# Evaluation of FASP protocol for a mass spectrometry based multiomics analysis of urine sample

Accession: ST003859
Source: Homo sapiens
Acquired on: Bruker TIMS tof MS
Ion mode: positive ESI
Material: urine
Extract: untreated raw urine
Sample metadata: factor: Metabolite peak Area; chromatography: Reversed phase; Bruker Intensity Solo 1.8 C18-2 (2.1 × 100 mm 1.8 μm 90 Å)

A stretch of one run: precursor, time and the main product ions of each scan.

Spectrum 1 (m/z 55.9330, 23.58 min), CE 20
55.9334=1.000

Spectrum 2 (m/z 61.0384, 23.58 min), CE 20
53.3026=1.000  42.3419=1.000

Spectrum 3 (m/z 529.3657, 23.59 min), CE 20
521.4477=0.225  496.8860=0.225  429.1232=0.225  405.8949=0.300  405.0832=0.225  360.4294=0.225  318.8091=0.225  315.1762=0.950  308.0134=0.225  289.2417=1.000  167.1037=0.750  119.0803=0.650  99.9069=0.225  92.0524=0.225  82.9290=0.225  53.9691=0.225  45.0324=0.925  44.9984=0.225

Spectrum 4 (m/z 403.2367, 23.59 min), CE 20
403.2411=1.000  342.8029=0.636  306.8087=0.515  283.7779=0.394  260.9718=0.136  200.7713=0.136  176.9824=0.227  176.9649=0.773  176.2024=0.136  171.9659=0.621  164.9064=0.136  158.8792=0.136  154.9847=0.136  142.9531=0.455  46.0078=0.136

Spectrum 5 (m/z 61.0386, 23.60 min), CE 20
58.3354=0.900  49.7016=1.000  42.3460=0.900

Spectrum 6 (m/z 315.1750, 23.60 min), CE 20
278.8641=0.145  266.7981=0.145  241.8730=0.936  216.8622=0.145  215.9466=0.145  209.9335=0.564  196.9085=0.758  195.9371=0.484  194.9962=0.339  192.9198=0.677  188.9084=0.629  177.9109=0.629  166.9296=1.000  166.1804=0.145  160.9183=0.742  159.0163=0.548  148.9858=0.548  100.1364=0.145  75.0231=0.387  74.9291=0.936  61.0384=0.645  41.9389=0.145

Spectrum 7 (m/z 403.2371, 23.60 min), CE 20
403.2373=1.000  382.0371=0.108  358.3913=0.108  324.3163=0.108  320.8286=0.301  311.9229=0.494  291.3256=0.108  283.7355=0.108  238.0673=0.108  237.8636=0.108  229.7862=0.108  207.8254=0.747  136.0849=0.108  115.8721=0.108  107.0104=0.108  80.9373=0.108  59.8943=0.108

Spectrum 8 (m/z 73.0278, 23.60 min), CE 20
67.2472=0.300  62.9314=0.300  57.8491=0.300  56.9323=0.900  55.9324=1.000  53.9668=0.300  47.2095=0.300  41.2668=0.300  40.4930=0.300

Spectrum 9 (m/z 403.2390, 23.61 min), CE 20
403.2368=0.843  373.3866=0.177  359.0999=0.177  351.7750=0.177  301.7181=0.177  282.9154=0.177  270.3191=0.177  221.1278=0.177  195.2335=0.177  194.2027=0.177  163.0387=0.177  107.0982=0.177  79.1012=0.177  61.0382=1.000  56.9726=0.177  53.0814=0.177

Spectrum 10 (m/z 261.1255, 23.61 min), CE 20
261.1230=1.000  258.0651=0.136  254.3168=0.136  243.0398=0.530  242.9568=0.136  182.8526=0.136  172.0155=0.712  141.9333=0.712  69.0167=0.136  61.0385=0.803  56.9337=0.379  51.9390=0.455

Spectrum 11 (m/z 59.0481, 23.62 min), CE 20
56.3644=1.000  53.1730=1.000  51.4926=1.000  42.9969=1.000  41.4183=1.000

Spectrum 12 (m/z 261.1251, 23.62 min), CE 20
261.1254=1.000  195.8621=0.102  180.8180=0.102  179.1732=0.102  166.1338=0.102  158.2043=0.102  145.9757=0.364  72.9357=0.352  47.9010=0.114

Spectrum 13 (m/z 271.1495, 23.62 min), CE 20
258.8838=0.143  254.2452=0.333  229.2219=0.143  207.7888=0.143  193.0153=0.651  183.1095=0.556  173.9832=0.889  173.0413=0.143  160.9085=0.714  153.1781=0.143  149.8313=0.143  118.1008=0.143  104.9361=0.143  73.0634=0.714  45.0323=1.000

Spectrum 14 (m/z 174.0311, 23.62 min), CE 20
171.5600=0.158  153.9806=0.158  131.7002=0.158  113.5843=0.158  107.6878=0.158  105.2987=0.175  95.4643=0.158  90.2263=0.158  88.4217=0.158  87.6195=0.158  55.9345=1.000  53.3129=0.158

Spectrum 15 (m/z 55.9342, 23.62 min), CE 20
55.9790=0.369  55.9571=0.583  55.9331=1.000

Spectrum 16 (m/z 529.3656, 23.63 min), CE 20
504.3236=0.164  498.9763=0.164  435.5022=0.164  432.8756=0.164  426.3991=0.164  407.7321=0.164  389.8831=0.164  338.0680=0.164  336.2152=0.164  331.7230=0.164  315.1765=0.436  300.9542=0.164  289.9029=0.164  237.7764=0.164  230.9002=0.164  221.9841=0.164  214.8578=0.164  190.9703=0.164  176.8038=0.164  119.0470=0.655  45.0333=1.000

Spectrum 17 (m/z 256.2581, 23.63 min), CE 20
215.8172=0.094  150.9604=0.583  102.0895=0.792  57.9160=0.094  55.9815=0.260  54.0421=0.260  54.0130=0.094  45.0344=1.000

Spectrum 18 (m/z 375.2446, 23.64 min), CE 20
375.2447=1.000  372.0272=0.024  366.9276=0.024  352.1671=0.024  329.8647=0.123  319.2863=0.024  282.9735=0.024  280.1884=0.024  248.1053=0.056  192.9917=0.128  158.8911=0.024  155.9724=0.024  144.8993=0.024  61.0603=0.024  58.9637=0.024

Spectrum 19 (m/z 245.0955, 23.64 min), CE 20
241.8019=0.180  204.0157=0.180  153.0054=0.620  149.9256=1.000  104.0188=0.200  84.8754=0.180  43.0533=0.980

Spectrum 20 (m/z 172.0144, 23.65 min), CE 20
140.7054=0.257  133.5065=0.257  124.7649=0.257  104.8878=0.257  82.9663=0.257  75.1974=0.257  74.3764=0.257  69.2127=0.257  55.4197=0.257  53.9376=1.000  53.8652=0.257  52.8001=0.257  47.5232=0.257  45.5929=0.257

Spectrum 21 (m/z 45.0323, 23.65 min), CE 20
45.0334=1.000  44.9120=0.117

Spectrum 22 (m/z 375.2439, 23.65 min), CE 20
375.2433=1.000  367.8253=0.020  353.3095=0.020  353.0230=0.020  347.9063=0.081  330.1790=0.020  310.7171=0.020  226.8769=0.090  197.7991=0.035  155.0669=0.020  85.0174=0.020  68.0176=0.020

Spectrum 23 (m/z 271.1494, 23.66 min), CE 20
265.9926=0.184  236.8900=0.775  209.9691=0.755  203.9328=0.367  202.8836=0.204  199.9882=0.184  183.9107=0.837  151.0844=0.184  141.9569=1.000  140.9693=0.245  129.9743=0.184  81.9671=0.184  70.9932=0.184  45.0330=1.000

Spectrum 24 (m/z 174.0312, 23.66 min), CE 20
139.0011=1.000  134.9048=0.474  99.9352=0.474  86.0174=0.474  61.9973=0.474  50.9526=0.474  40.0481=0.474

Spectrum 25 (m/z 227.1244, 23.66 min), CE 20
194.8121=0.153  178.1271=0.153  151.0417=0.542  141.9537=0.373  98.8821=0.153  62.0047=0.153  54.8944=0.153  53.9852=0.153  53.0380=0.780  45.0329=1.000

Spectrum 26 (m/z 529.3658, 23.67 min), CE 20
527.1411=0.134  523.6033=0.134  466.7235=0.134  453.1800=0.134  423.7225=0.134  418.9542=0.134  404.4887=0.134  404.2326=0.537  379.8836=0.134  359.7787=0.373  317.6875=0.164  300.8806=0.597  279.1666=0.343  259.7617=0.627  237.8879=0.134  198.2184=0.134  196.0117=0.134  193.9732=0.164  179.0470=0.134  118.9341=0.134  89.0569=1.000  59.9490=0.134  45.0331=0.821

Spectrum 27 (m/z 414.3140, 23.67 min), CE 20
371.0487=0.132  367.1444=0.132  351.8693=0.132  341.2130=1.000  301.2460=0.132  271.1436=0.926  266.9730=0.544  231.8876=0.132  222.8091=0.132  219.2620=0.132  204.8453=0.323  150.9666=0.132  106.0905=0.132  102.9236=0.132  100.9701=0.132  99.9776=0.132  91.1018=0.132  85.0029=0.132  71.0884=0.765  56.9417=0.132  55.9449=0.618  53.9783=0.132  53.0366=0.397

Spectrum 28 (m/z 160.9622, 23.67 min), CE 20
158.4515=0.122  155.5526=0.122  142.6604=0.122  130.6166=0.122  127.3749=0.122  118.1025=0.122  98.4855=0.122  94.1726=0.122  89.7150=0.122  78.8581=0.122  57.9401=0.392  56.9420=0.365  56.7521=0.135  55.9340=1.000  45.9140=0.122  41.8422=0.122

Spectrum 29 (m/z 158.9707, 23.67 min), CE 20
124.6157=0.087  97.7849=0.087  87.4313=0.087  81.1977=0.087  79.2158=0.087  77.2667=0.087  75.7299=0.087  59.7946=0.087  56.9415=1.000  50.5585=0.087  47.5904=0.087  44.3116=0.087  43.6445=0.087  41.1709=0.087

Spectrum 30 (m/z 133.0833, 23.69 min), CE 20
119.8443=0.150  116.8453=0.150  45.0323=1.000

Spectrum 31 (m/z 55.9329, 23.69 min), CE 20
55.9333=1.000  53.9381=0.116  50.4423=0.047

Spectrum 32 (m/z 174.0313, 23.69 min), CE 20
123.0346=0.150  108.0339=0.150  103.0289=0.150  69.0311=1.000  56.9429=0.483

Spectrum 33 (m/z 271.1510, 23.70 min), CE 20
254.2436=0.559  225.2605=0.117  214.0752=0.117  178.9921=0.273  166.9495=0.351  139.0695=0.117  125.0758=0.117  122.1436=0.117  87.9715=0.117  63.9932=0.117  57.0567=1.000  54.0684=0.117  53.9881=0.156  45.9417=0.117  45.0320=0.532

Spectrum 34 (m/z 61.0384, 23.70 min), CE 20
58.3438=1.000  57.8132=1.000  56.3196=1.000  51.8451=1.000  41.8331=1.000  40.1995=1.000

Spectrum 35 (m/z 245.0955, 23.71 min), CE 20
233.8904=0.103  221.8202=0.103  220.9082=0.103  191.8749=0.103  188.9768=0.379  174.8697=0.103  171.8236=0.103  159.0139=0.103  120.0784=0.103  96.0057=0.103  84.8639=0.103  82.0155=0.103  69.9443=0.103  43.0562=1.000

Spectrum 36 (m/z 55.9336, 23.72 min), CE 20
55.9335=1.000  51.1233=0.243  47.6685=0.243  47.1081=0.243  45.9257=0.243  44.2906=0.243  43.3294=0.243

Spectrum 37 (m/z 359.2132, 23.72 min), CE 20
339.0628=0.310  307.8259=0.310  258.8910=1.000  241.9290=0.310  219.7976=0.310  153.1859=0.310  145.9740=0.310  133.9299=0.310  75.0693=0.310

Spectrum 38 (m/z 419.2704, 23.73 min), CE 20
419.2694=1.000  398.1537=0.045  303.1121=0.045  274.9988=0.154  233.2562=0.045  205.1037=0.045  168.9187=0.045  136.9328=0.239  107.0364=0.045  103.0066=0.224  44.0130=0.199  41.0651=0.045  40.0252=0.269

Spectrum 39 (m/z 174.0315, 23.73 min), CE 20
110.9448=0.150  70.9535=0.633  55.9342=0.700  41.0379=1.000

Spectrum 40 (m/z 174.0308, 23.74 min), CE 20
152.8631=0.900  133.8299=0.900  116.1057=1.000  79.0564=0.900  58.0309=0.900  51.9617=0.900
